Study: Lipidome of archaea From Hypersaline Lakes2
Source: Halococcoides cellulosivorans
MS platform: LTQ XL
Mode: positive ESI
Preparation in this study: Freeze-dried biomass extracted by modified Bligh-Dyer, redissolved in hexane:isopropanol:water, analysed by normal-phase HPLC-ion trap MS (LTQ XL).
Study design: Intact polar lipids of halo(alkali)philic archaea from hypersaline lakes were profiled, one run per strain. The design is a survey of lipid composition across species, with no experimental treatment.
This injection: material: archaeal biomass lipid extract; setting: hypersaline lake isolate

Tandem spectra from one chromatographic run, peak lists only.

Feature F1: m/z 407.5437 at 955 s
360.368		100.0
361.385		22.2

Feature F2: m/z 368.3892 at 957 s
111.148		17.9
133.133		3.2
135.001		2.3
147.157		3.2
163.078		2.9
165.194		6.9
175.192		5.8
180.994		3.6
197.185		2.6
209.096		3.2
219.214		2.8
221.215		7.6
223.114		2.9
224.155		2.4
225.243		4.0
227.181		3.7
239.276		2.7
253.286		5.6
255.161		2.3
315.388		24.0
349.324		3.8
351.385		100.0

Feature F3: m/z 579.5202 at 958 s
133.161		41.3
134.110		2.1
155.194		2.0
169.131		2.1
177.144		33.3
178.208		2.6
221.198		21.9
239.189		4.8
253.152		3.6
265.159		9.7
283.230		6.2
297.372		12.9
309.250		14.1
327.235		100.0
328.374		14.0
341.329		41.8
385.298		69.2
386.350		14.9
447.375		3.5
473.113		2.5
491.441		26.5
492.474		7.2
535.519		17.5
536.563		3.4
561.235		2.4

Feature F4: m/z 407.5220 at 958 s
360.384		100.0
361.375		23.8
362.452		2.2

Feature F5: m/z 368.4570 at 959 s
95.121		2.7
111.145		13.0
133.156		2.1
139.186		5.4
153.136		3.7
163.130		2.9
165.177		4.3
169.186		2.5
179.050		4.7
189.243		3.4
193.234		3.8
213.242		2.7
237.220		3.1
245.293		3.4
249.264		4.5
255.273		2.8
263.313		4.6
350.386		100.0
351.311		73.8
352.436		11.1

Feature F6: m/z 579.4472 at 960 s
133.146		35.8
177.109		26.4
221.082		18.3
239.164		3.6
253.304		2.7
265.232		10.5
283.251		4.5
297.362		10.6
298.335		3.0
309.152		11.2
327.229		100.0
328.338		13.2
341.256		40.7
342.366		7.7
385.241		62.5
386.354		15.3
447.446		5.0
491.436		25.6
492.476		4.0
535.410		16.8
536.560		6.4
561.270		2.2

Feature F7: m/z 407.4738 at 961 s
360.408		100.0
361.368		20.9

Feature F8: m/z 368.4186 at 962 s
111.149		8.5
121.089		2.9
135.162		2.4
161.126		2.5
165.212		7.1
167.180		2.1
179.201		2.8
191.216		2.9
217.259		4.3
221.266		3.7
223.261		2.2
235.280		3.3
237.173		3.7
249.248		3.0
349.352		4.6
350.345		100.0

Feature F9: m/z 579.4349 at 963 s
133.138		35.9
134.133		2.1
177.194		28.4
178.204		2.8
221.194		19.6
253.221		2.6
265.204		11.7
297.323		9.7
298.243		2.7
309.176		10.9
327.272		100.0
328.299		11.0
341.298		37.0
342.357		7.8
383.357		2.2
385.285		56.0
386.329		14.5
447.477		3.1
491.479		25.6
492.440		6.4
535.560		18.5
536.554		4.3
561.124		2.1

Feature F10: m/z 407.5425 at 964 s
360.392		100.0
361.464		25.7
362.461		2.9

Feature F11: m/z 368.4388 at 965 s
94.989		2.6
125.163		9.0
139.137		2.5
151.068		3.5
165.126		4.5
167.109		2.8
169.086		4.8
171.163		4.4
189.242		5.1
197.250		4.1
207.207		4.5
209.202		2.4
211.146		2.6
221.177		5.4
223.228		2.2
237.271		2.1
251.242		5.1
255.306		3.2
267.327		2.6
277.225		4.8
299.235		6.0
312.340		2.5
333.331		60.3
334.410		10.0
349.861		9.6
351.366		100.0
352.332		13.0

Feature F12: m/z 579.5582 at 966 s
133.095		38.5
177.131		28.1
178.165		2.2
221.229		17.5
222.234		2.3
239.205		4.0
253.129		3.2
265.260		8.0
283.212		4.3
297.342		12.5
309.351		10.5
327.212		100.0
328.354		11.8
341.320		37.2
342.371		7.4
385.328		66.9
386.418		10.0
447.495		2.8
473.173		3.5
491.577		24.3
492.601		5.7
535.515		19.5
536.668		4.9

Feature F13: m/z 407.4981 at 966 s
360.369		100.0
361.430		23.3
362.486		2.8

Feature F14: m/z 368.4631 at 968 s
95.125		7.1
109.149		8.8
115.075		4.6
125.155		22.7
151.179		5.5
155.154		4.0
169.002		5.2
185.188		5.0
193.183		17.8
199.203		6.3
205.189		6.3
207.166		8.5
208.228		5.6
213.223		5.4
221.231		11.6
223.128		4.9
225.244		4.1
227.288		4.9
233.128		4.4
235.171		9.8
236.178		4.0
239.279		4.5
241.240		4.4
245.184		7.2
267.170		4.3
269.120		7.5
299.178		5.6
333.369		100.0
334.414		6.9
349.311		4.5
352.354		10.3

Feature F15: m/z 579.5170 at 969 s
117.075		3.1
134.169		2.8
161.178		2.1
177.217		29.6
183.227		2.1
205.100		2.0
221.246		25.0
253.165		3.1
265.234		11.8
283.247		4.5
297.324		11.1
309.214		12.4
327.332		100.0
328.309		12.0
341.280		35.3
342.393		9.6
383.369		2.5
385.301		70.5
386.352		11.4
491.531		24.9
492.564		4.6
535.504		15.7
536.582		3.7

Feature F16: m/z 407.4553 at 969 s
360.381		100.0
361.410		23.9

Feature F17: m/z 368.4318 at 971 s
81.054		3.0
115.030		2.1
135.177		6.9
139.169		4.6
147.173		3.6
151.199		2.2
153.074		4.1
163.149		3.8
163.917		2.0
165.154		4.1
177.156		3.2
179.212		3.9
183.178		3.0
203.182		5.7
207.159		3.8
231.238		5.1
235.285		7.8
241.201		2.5
249.298		8.8
251.180		3.3
255.267		3.3
259.229		4.2
277.206		2.6
281.295		3.4
291.320		2.6
299.360		3.6
315.350		16.7
349.395		3.3
351.418		100.0

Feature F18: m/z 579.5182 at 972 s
117.135		2.6
177.153		27.4
221.192		20.2
239.244		5.6
265.244		12.9
309.277		9.9
327.302		100.0
328.294		12.3
341.373		34.1
342.420		6.9
383.198		2.5
385.369		59.2
386.433		13.3
447.502		4.1
473.371		2.6
491.491		22.0
492.540		5.5
535.463		15.9
536.530		6.4

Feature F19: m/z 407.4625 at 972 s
360.319		100.0
361.352		26.8

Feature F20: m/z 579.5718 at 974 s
134.161		2.4
155.179		2.0
161.106		3.0
177.158		30.5
178.219		2.3
221.260		18.6
222.278		3.3
239.298		4.8
253.229		3.6
265.242		10.5
283.208		5.2
297.356		10.7
309.308		11.7
310.355		2.0
327.293		100.0
328.383		10.0
339.285		2.1
341.385		32.1
342.320		7.4
383.242		4.3
385.321		59.0
386.331		11.7
447.480		2.5
491.509		19.8
535.533		12.6
536.668		3.9

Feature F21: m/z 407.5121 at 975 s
360.332		100.0
361.434		25.4

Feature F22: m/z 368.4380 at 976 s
109.103		3.5
147.177		3.5
165.033		2.8
177.188		2.3
185.188		2.4
189.231		2.5
207.182		3.1
221.204		5.9
315.391		11.4
316.265		2.3
350.395		100.0

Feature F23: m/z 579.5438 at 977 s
133.132		32.9
177.208		26.0
221.192		19.3
239.285		4.7
253.148		2.4
265.189		9.0
283.251		4.5
297.364		11.7
309.281		10.7
327.283		100.0
328.361		10.6
339.409		2.8
341.300		34.1
342.360		6.1
383.365		4.4
385.298		54.2
386.333		12.7
447.484		3.6
491.581		20.7
492.574		5.2
535.565		12.9
536.598		4.0

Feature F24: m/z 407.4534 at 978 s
360.362		100.0
361.396		26.0

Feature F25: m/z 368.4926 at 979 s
95.037		6.2
121.129		7.7
125.156		7.6
139.168		7.9
151.073		4.3
153.162		4.8
175.129		12.9
177.084		6.0
179.233		7.7
203.259		6.9
207.074		11.2
217.254		11.7
221.252		16.8
227.184		3.6
231.252		6.1
239.219		7.2
245.189		5.0
251.214		4.7
263.186		4.1
277.243		4.7
289.198		3.5
299.257		3.7
307.176		3.5
315.383		36.3
333.379		100.0
334.241		6.0
352.409		16.2

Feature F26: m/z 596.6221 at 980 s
327.234		2.6
577.495		14.3
579.432		100.0
580.519		35.6

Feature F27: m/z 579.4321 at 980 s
117.112		2.2
177.142		29.8
178.226		2.7
183.111		2.6
221.257		21.3
239.224		5.0
265.235		13.2
283.345		5.4
309.308		10.6
327.268		100.0
328.383		10.7
339.351		5.1
341.310		34.4
342.402		3.7
383.296		8.8
385.280		55.6
386.356		12.9
447.520		3.9
489.397		3.5
491.441		25.3
492.535		6.8
533.228		2.2
535.445		16.3
536.467		4.8

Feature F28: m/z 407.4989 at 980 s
360.389		100.0
361.346		24.2

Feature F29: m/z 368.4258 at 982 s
133.118		2.4
149.188		2.8
165.211		2.6
179.226		4.5
221.228		3.7
231.281		2.5
266.833		2.2
291.349		2.4
299.332		2.7
350.432		100.0

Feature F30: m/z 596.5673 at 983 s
327.275		3.3
577.479		20.1
578.750		11.9
579.558		100.0
580.584		31.5
